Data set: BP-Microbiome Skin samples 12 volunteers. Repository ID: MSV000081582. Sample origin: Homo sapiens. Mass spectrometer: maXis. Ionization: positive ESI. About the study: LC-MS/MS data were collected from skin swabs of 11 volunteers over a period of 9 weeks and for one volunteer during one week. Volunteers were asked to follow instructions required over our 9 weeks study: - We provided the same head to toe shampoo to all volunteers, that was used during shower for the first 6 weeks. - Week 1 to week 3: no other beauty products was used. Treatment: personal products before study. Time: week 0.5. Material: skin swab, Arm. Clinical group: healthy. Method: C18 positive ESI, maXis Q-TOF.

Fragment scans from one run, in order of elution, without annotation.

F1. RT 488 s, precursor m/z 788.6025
* 111.115 [74]
* 132.987 [60]
* 133.083 [56]
* 135.118 [63]
* 141.094 [100]
* 141.167 [78]
* 178.110 [94]
* 205.153 [75]
* 212.163 [60]
* 216.916 [90]
* 243.845 [65]
* 255.227 [85]
* 272.223 [76]
* 286.177 [79]
* 294.220 [76]
* 302.820 [63]
* 355.193 [63]
* 361.232 [60]
* 385.174 [90]
* 388.356 [79]
* 435.354 [63]
* 463.271 [85]
* 472.296 [59]
* 519.183 [59]
* 530.143 [57]
* 547.743 [82]
* 655.107 [79]
* 656.319 [57]
* 667.900 [71]
* 720.397 [62]
* 723.388 [74]
* 743.626 [60]
* 761.316 [66]
* 774.488 [65]
* 785.564 [75]
* 786.506 [65]

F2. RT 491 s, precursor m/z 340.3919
* 102.990 [17]
* 163.070 [17]
* 168.949 [11]
* 227.104 [3]
* 227.886 [10]
* 251.192 [4]
* 283.266 [10]
* 312.900 [10]
* 321.023 [6]
* 325.171 [6]
* 335.803 [8]
* 338.768 [7]
* 340.395 [100]

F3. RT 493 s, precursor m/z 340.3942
* 95.084 [10]
* 224.973 [11]
* 229.013 [10]
* 240.172 [13]
* 240.233 [10]
* 284.921 [9]
* 297.324 [6]
* 301.138 [13]
* 337.923 [4]
* 340.393 [100]

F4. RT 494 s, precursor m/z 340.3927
* 120.992 [14]
* 124.050 [4]
* 153.023 [12]
* 191.934 [8]
* 250.097 [6]
* 275.101 [8]
* 280.136 [7]
* 288.337 [5]
* 295.880 [9]
* 331.001 [4]
* 332.997 [6]
* 333.095 [5]
* 333.182 [3]
* 333.872 [4]
* 338.026 [6]
* 338.205 [5]
* 338.750 [7]
* 340.392 [100]

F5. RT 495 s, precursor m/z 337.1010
* 121.103 [100]
* 135.001 [55]
* 155.145 [55]
* 190.903 [80]
* 210.184 [25]
* 225.161 [89]
* 230.058 [33]
* 258.862 [78]
* 296.184 [9]
* 300.817 [69]
* 302.288 [81]
* 302.865 [23]
* 335.234 [75]
* 335.279 [84]

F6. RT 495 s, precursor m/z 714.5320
* 184.897 [27]
* 214.160 [30]
* 232.098 [30]
* 283.262 [44]
* 323.249 [35]
* 353.095 [40]
* 361.229 [34]
* 399.245 [46]
* 408.835 [31]
* 420.697 [31]
* 433.991 [31]
* 440.935 [24]
* 446.815 [38]
* 449.154 [14]
* 489.450 [18]
* 513.776 [49]
* 539.860 [32]
* 554.442 [31]
* 575.745 [52]
* 579.261 [13]
* 603.494 [25]
* 619.797 [33]
* 631.787 [29]
* 642.682 [14]
* 659.507 [55]
* 688.839 [36]
* 711.439 [46]
* 712.200 [51]
* 712.539 [26]
* 714.542 [100]

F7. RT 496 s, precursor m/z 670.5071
* 89.059 [27]
* 109.106 [27]
* 128.954 [28]
* 133.088 [21]
* 163.144 [20]
* 175.139 [33]
* 184.884 [17]
* 218.928 [21]
* 240.856 [16]
* 244.161 [24]
* 262.843 [19]
* 268.846 [20]
* 281.158 [16]
* 282.193 [29]
* 289.144 [15]
* 315.240 [16]
* 327.200 [14]
* 331.236 [15]
* 389.145 [17]
* 389.262 [17]
* 405.369 [18]
* 415.247 [24]
* 429.254 [17]
* 430.313 [15]
* 450.803 [17]
* 456.205 [16]
* 464.887 [17]
* 472.288 [15]
* 489.705 [30]
* 551.586 [16]
* 560.912 [22]
* 621.420 [16]
* 653.487 [17]
* 655.500 [16]
* 668.480 [20]
* 670.509 [100]

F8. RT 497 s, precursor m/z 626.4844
* 89.058 [31]
* 125.133 [21]
* 133.086 [46]
* 141.174 [24]
* 155.177 [18]
* 158.969 [21]
* 189.789 [21]
* 193.134 [23]
* 201.949 [23]
* 205.111 [17]
* 216.918 [22]
* 217.146 [22]
* 241.742 [20]
* 252.208 [21]
* 265.191 [28]
* 271.267 [19]
* 277.202 [21]
* 279.271 [17]
* 282.189 [23]
* 293.259 [23]
* 296.879 [19]
* 313.865 [22]
* 424.260 [17]
* 453.318 [18]
* 465.381 [23]
* 466.787 [19]
* 486.161 [19]
* 495.295 [26]
* 501.076 [17]
* 506.350 [17]
* 521.633 [20]
* 580.865 [19]
* 609.481 [28]
* 624.463 [17]
* 624.587 [18]
* 626.478 [100]

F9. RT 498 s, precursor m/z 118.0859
* 87.845 [21]
* 118.085 [100]

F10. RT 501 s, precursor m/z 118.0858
* 115.525 [28]
* 118.089 [100]

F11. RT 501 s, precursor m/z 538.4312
* 117.088 [15]
* 121.033 [13]
* 134.087 [14]
* 177.113 [15]
* 184.889 [13]
* 198.957 [15]
* 205.134 [15]
* 223.137 [13]
* 224.925 [15]
* 243.154 [27]
* 263.114 [13]
* 264.270 [16]
* 276.835 [16]
* 284.921 [15]
* 299.278 [17]
* 300.859 [14]
* 311.275 [14]
* 326.895 [13]
* 334.846 [14]
* 357.885 [16]
* 366.926 [12]
* 382.335 [14]
* 411.855 [12]
* 449.335 [12]
* 479.391 [15]
* 484.707 [15]
* 493.409 [18]
* 493.487 [18]
* 494.397 [12]
* 494.437 [14]
* 516.809 [17]
* 520.526 [16]
* 523.373 [13]
* 536.424 [22]
* 536.544 [17]
* 538.432 [100]

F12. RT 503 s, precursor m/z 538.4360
* 89.055 [31]
* 132.990 [25]
* 133.095 [41]
* 163.134 [24]
* 172.139 [15]
* 184.889 [25]
* 191.868 [27]
* 195.162 [31]
* 200.950 [26]
* 227.236 [25]
* 251.171 [28]
* 254.134 [49]
* 262.100 [32]
* 265.970 [28]
* 283.176 [31]
* 283.256 [42]
* 286.921 [22]
* 287.808 [30]
* 289.209 [7]
* 290.211 [25]
* 301.245 [34]
* 333.208 [28]
* 343.781 [22]
* 377.315 [27]
* 384.364 [23]
* 401.799 [23]
* 404.809 [22]
* 431.378 [35]
* 450.378 [25]
* 460.683 [34]
* 493.413 [56]
* 513.398 [37]
* 521.451 [40]
* 523.501 [20]
* 536.526 [21]
* 538.438 [100]

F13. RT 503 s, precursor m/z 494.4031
* 89.061 [27]
* 132.994 [22]
* 133.084 [22]
* 158.967 [22]
* 165.133 [26]
* 184.890 [27]
* 185.888 [19]
* 190.020 [17]
* 196.980 [27]
* 221.019 [23]
* 239.156 [52]
* 267.140 [21]
* 299.296 [24]
* 300.811 [18]
* 310.844 [30]
* 335.261 [19]
* 343.317 [28]
* 378.839 [22]
* 379.833 [19]
* 383.083 [17]
* 384.309 [20]
* 391.022 [20]
* 411.795 [20]
* 429.320 [21]
* 436.156 [20]
* 449.367 [24]
* 449.405 [41]
* 449.450 [24]
* 450.393 [43]
* 451.370 [22]
* 475.387 [26]
* 477.370 [17]
* 480.241 [18]
* 480.450 [20]
* 484.327 [29]
* 494.400 [100]

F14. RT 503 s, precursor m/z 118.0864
* 118.089 [100]
* 118.106 [42]

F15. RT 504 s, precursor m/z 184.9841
* 115.961 [100]
* 116.963 [32]
* 133.966 [41]
* 143.959 [38]
* 161.968 [45]
* 179.984 [42]
* 180.980 [38]

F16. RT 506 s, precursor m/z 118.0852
* 117.883 [17]
* 117.913 [59]
* 118.085 [100]
* 118.261 [27]

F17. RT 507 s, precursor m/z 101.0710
* 101.006 [49]
* 101.070 [100]
* 101.106 [13]
* 101.202 [32]

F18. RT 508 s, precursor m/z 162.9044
* 81.036 [67]
* 121.075 [100]
* 122.065 [64]
* 148.965 [97]

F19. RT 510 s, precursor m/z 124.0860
* 123.092 [70]
* 123.336 [13]
* 124.044 [36]
* 124.086 [100]

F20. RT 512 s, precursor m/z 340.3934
* 127.147 [7]
* 176.137 [3]
* 190.911 [5]
* 216.921 [5]
* 244.846 [7]
* 255.057 [6]
* 257.823 [2]
* 282.333 [3]
* 298.322 [3]
* 299.305 [5]
* 304.164 [5]
* 314.883 [4]
* 322.835 [3]
* 328.669 [6]
* 338.343 [5]
* 340.391 [100]

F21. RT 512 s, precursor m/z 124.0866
* 110.370 [24]
* 124.088 [100]

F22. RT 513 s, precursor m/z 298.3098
* 76.920 [57]
* 85.102 [87]
* 132.987 [100]
* 158.961 [100]
* 184.886 [85]
* 186.180 [57]
* 209.128 [68]
* 226.203 [27]
* 228.878 [69]
* 241.115 [57]
* 243.061 [59]
* 252.872 [68]
* 253.877 [42]
* 257.246 [73]
* 265.110 [45]

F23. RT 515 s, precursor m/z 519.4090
* 80.947 [39]
* 90.975 [37]
* 97.063 [41]
* 97.099 [36]
* 101.094 [47]
* 115.109 [43]
* 117.092 [36]
* 158.959 [40]
* 175.137 [41]
* 190.019 [31]
* 222.983 [32]
* 227.194 [28]
* 233.172 [27]
* 234.208 [31]
* 243.176 [100]
* 255.241 [46]
* 261.048 [31]
* 261.221 [47]
* 270.253 [41]
* 283.885 [27]
* 290.840 [61]
* 311.296 [55]
* 341.070 [32]
* 348.274 [30]
* 352.162 [47]
* 380.817 [37]
* 386.752 [31]
* 407.722 [35]
* 409.760 [26]
* 418.701 [36]
* 419.230 [42]
* 460.802 [26]
* 471.097 [34]
* 472.742 [34]
* 510.910 [41]
* 517.347 [25]

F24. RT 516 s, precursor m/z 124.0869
* 123.089 [18]
* 123.966 [9]
* 124.042 [16]
* 124.087 [100]

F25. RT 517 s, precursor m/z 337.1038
* 117.090 [55]
* 161.104 [17]
* 180.034 [6]
* 184.886 [100]
* 198.870 [36]
* 200.173 [41]
* 200.866 [28]
* 238.097 [59]
* 267.203 [55]
* 302.793 [41]
* 319.191 [44]
* 319.291 [44]
* 321.814 [11]
* 337.105 [98]

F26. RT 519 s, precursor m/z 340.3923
* 122.966 [5]
* 124.132 [2]
* 125.038 [13]
* 184.886 [10]
* 216.930 [6]
* 256.262 [5]
* 268.129 [12]
* 270.861 [10]
* 296.899 [6]
* 299.168 [5]
* 303.308 [8]
* 338.342 [9]
* 340.392 [100]

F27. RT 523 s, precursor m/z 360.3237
* 105.029 [41]
* 163.078 [100]
* 175.110 [48]
* 184.892 [50]
* 226.951 [57]
* 264.875 [26]
* 301.694 [45]
* 302.831 [50]
* 314.757 [50]
* 324.806 [41]
* 325.817 [21]
* 342.301 [48]
* 342.816 [50]
* 343.903 [60]

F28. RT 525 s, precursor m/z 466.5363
* 109.982 [2]
* 127.161 [21]
* 158.971 [13]
* 163.981 [24]
* 184.892 [9]
* 184.954 [4]
* 198.125 [11]
* 239.162 [15]
* 240.915 [18]
* 242.290 [24]
* 243.145 [30]
* 244.296 [7]
* 270.307 [8]
* 280.842 [15]
* 284.810 [14]
* 286.295 [19]
* 347.799 [16]
* 352.794 [15]
* 415.389 [7]
* 419.059 [17]
* 422.722 [15]
* 424.944 [7]
* 425.288 [9]
* 433.370 [18]
* 433.420 [10]
* 434.903 [5]
* 436.234 [13]
* 438.708 [4]
* 448.388 [13]
* 451.365 [14]
* 466.535 [100]

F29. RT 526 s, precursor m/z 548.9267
* 76.076 [55]
* 101.095 [71]
* 107.963 [68]
* 173.155 [76]
* 173.182 [38]
* 175.130 [44]
* 193.148 [46]
* 206.889 [45]
* 214.148 [38]
* 215.159 [43]
* 233.166 [44]
* 241.199 [42]
* 252.205 [56]
* 264.264 [44]
* 270.227 [76]
* 272.195 [100]
* 284.888 [44]
* 293.702 [49]
* 297.825 [50]
* 307.750 [49]
* 351.815 [46]
* 356.786 [44]
* 379.279 [53]
* 405.333 [42]
* 453.945 [39]
* 465.359 [45]
* 505.157 [46]
* 528.375 [37]
* 534.484 [48]
* 537.005 [46]
* 539.917 [74]
* 540.403 [41]
* 543.391 [44]

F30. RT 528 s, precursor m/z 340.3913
* 80.946 [8]
* 184.886 [3]
* 220.103 [10]
* 228.231 [5]
* 300.893 [8]
* 316.844 [6]
* 324.884 [7]
* 338.014 [4]
* 340.392 [100]

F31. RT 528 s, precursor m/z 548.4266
* 80.951 [43]
* 115.112 [79]
* 117.091 [92]
* 164.024 [60]
* 173.154 [100]
* 174.158 [47]
* 175.141 [36]
* 184.883 [92]
* 185.135 [47]
* 186.121 [54]
* 231.205 [42]
* 233.171 [36]
* 243.160 [52]
* 244.159 [51]
* 249.205 [37]
* 272.191 [42]
* 272.811 [38]
* 275.018 [38]
* 282.864 [45]
* 285.807 [40]
* 291.223 [38]
* 301.217 [48]
* 307.236 [57]
* 307.296 [64]
* 337.116 [39]
* 355.774 [41]
* 389.254 [47]
* 432.782 [39]
* 448.391 [41]
* 458.794 [38]
* 527.177 [48]
* 528.981 [66]
* 538.004 [48]
* 542.384 [50]
* 545.346 [55]
* 546.410 [39]

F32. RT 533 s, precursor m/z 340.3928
* 181.156 [3]
* 184.889 [6]
* 185.081 [2]
* 190.902 [10]
* 250.207 [6]
* 267.131 [6]
* 270.979 [9]
* 310.027 [7]
* 321.921 [6]
* 322.781 [11]
* 338.345 [9]
* 340.396 [100]

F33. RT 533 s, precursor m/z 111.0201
* 88.002 [79]
* 97.010 [84]
* 98.014 [100]
* 106.016 [82]
* 109.020 [96]
* 109.096 [20]

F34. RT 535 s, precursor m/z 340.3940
* 162.908 [11]
* 174.017 [9]
* 184.886 [10]
* 190.897 [6]
* 191.918 [16]
* 202.882 [9]
* 202.993 [9]
* 203.052 [12]
* 253.165 [15]
* 266.956 [7]
* 284.824 [6]
* 296.297 [9]
* 338.351 [10]
* 338.688 [4]
* 340.392 [100]

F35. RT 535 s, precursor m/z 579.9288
* 81.035 [76]
* 115.075 [54]
* 117.090 [60]
* 134.119 [46]
* 153.126 [51]
* 173.152 [100]
* 175.139 [41]
* 185.138 [41]
* 216.105 [43]
* 228.899 [52]
* 229.158 [40]
* 243.179 [46]
* 244.181 [50]
* 250.902 [54]
* 260.236 [45]
* 263.166 [39]
* 294.305 [51]
* 296.790 [62]
* 302.817 [53]
* 307.132 [38]
* 311.208 [39]
* 313.221 [44]
* 317.708 [47]
* 321.112 [57]
* 361.807 [40]
* 373.244 [46]
* 388.780 [48]
* 416.138 [43]
* 430.486 [65]
* 461.199 [39]
* 497.780 [55]
* 512.866 [47]
* 529.503 [57]
* 539.287 [45]
* 559.504 [46]
* 569.437 [80]

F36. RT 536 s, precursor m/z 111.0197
* 87.007 [55]
* 95.933 [72]
* 100.015 [60]
* 100.958 [36]
* 101.020 [28]
* 107.015 [49]
* 109.022 [100]
* 109.042 [17]
* 111.016 [38]

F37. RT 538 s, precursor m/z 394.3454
* 80.949 [11]
* 90.974 [17]
* 139.857 [5]
* 184.894 [26]
* 190.905 [8]
* 215.229 [6]
* 226.957 [20]
* 231.133 [12]
* 235.191 [10]
* 236.082 [14]
* 244.865 [11]
* 251.182 [12]
* 254.968 [14]
* 308.223 [5]
* 322.251 [6]
* 323.254 [8]
* 324.265 [5]
* 325.250 [10]
* 336.266 [9]
* 337.258 [11]
* 343.784 [9]
* 355.796 [8]
* 377.330 [10]
* 391.843 [11]
* 394.347 [100]

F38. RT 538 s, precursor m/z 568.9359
* 101.098 [27]
* 115.110 [26]
* 171.063 [31]
* 173.151 [56]
* 175.133 [33]
* 184.888 [35]
* 190.038 [32]
* 216.921 [35]
* 231.194 [59]
* 237.186 [28]
* 253.257 [31]
* 264.276 [35]
* 265.262 [35]
* 298.870 [25]
* 302.854 [33]
* 304.181 [41]
* 311.256 [28]
* 314.266 [28]
* 327.232 [28]
* 339.932 [24]
* 347.276 [28]
* 386.763 [26]
* 400.751 [35]
* 407.308 [38]
* 426.317 [28]
* 454.342 [26]
* 471.333 [27]
* 479.238 [27]
* 528.021 [33]
* 537.409 [33]
* 540.487 [40]
* 552.508 [100]
* 553.590 [26]
* 554.423 [41]
* 566.527 [45]
* 566.628 [51]

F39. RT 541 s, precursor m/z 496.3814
* 90.973 [89]
* 133.083 [22]
* 162.905 [25]
* 169.191 [31]
* 169.890 [39]
* 184.896 [44]
* 185.013 [11]
* 192.022 [30]
* 226.954 [32]
* 238.130 [43]
* 238.904 [24]
* 239.820 [5]
* 242.841 [46]
* 270.298 [23]
* 271.188 [33]
* 282.811 [15]
* 290.888 [39]
* 302.822 [37]
* 303.360 [14]
* 321.130 [9]
* 332.775 [30]
* 404.745 [16]
* 425.366 [29]
* 428.990 [43]
* 431.918 [33]
* 433.307 [15]
* 446.840 [39]
* 451.276 [20]
* 479.391 [35]
* 492.308 [45]
* 494.406 [51]
* 494.566 [100]

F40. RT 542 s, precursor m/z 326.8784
* 90.974 [100]
* 158.964 [59]
* 160.912 [40]
* 164.924 [41]
* 200.871 [39]
* 206.920 [48]
* 217.070 [31]
* 220.874 [74]
* 228.899 [43]
* 259.124 [44]
* 282.901 [32]
* 284.901 [56]
* 286.914 [52]
* 325.251 [34]
